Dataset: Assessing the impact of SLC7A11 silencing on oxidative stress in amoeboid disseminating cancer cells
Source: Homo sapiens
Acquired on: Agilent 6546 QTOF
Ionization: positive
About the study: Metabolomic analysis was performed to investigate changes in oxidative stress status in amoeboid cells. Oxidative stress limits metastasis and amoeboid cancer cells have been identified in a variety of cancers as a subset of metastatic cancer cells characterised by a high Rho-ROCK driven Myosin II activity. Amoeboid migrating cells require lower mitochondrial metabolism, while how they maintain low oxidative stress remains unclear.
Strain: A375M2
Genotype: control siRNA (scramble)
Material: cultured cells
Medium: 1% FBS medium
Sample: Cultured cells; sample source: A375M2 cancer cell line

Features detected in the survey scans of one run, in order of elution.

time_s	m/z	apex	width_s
215	568.183	1.0e4	6
215	730.236	8.9e3	6
216	471.999	2.1e4	7
216	523.996	1.7e4	7
216	200.931	1.3e4	6
216	524.056	1.2e4	5
216	141.065	1.0e4	5
216	119.035	9.7e3	6
216	466.012	9.2e3	5
216	444.030	9.1e3	4
216	324.059	8.1e3	4
216	100.112	7.5e3	3
216	314.963	7.3e3	7
216	565.964	7.1e3	5
216	493.981	7.0e3	6
216	685.280	6.6e3	7
216	546.979	5.3e3	7
217	152.056	1.8e4	6
217	357.249	1.6e4	6
217	343.233	1.3e4	6
217	110.071	1.1e4	6
217	862.060	8.6e3	5
217	370.051	8.1e3	6
217	368.022	8.1e3	6
217	167.092	7.7e3	5
217	170.117	7.6e3	4
217	465.983	7.5e3	7
217	155.117	7.5e3	5
217	884.039	7.3e3	5
217	101.059	7.2e3	5
217	806.053	7.1e3	6
217	828.035	6.0e3	6
217	766.037	6.0e3	6
217	487.993	5.9e3	6
217	124.076	5.2e3	4
217	608.010	5.1e3	6
218	200.139	2.4e4	5
218	183.112	2.3e4	5
218	155.081	2.2e4	5
218	589.941	2.1e4	8
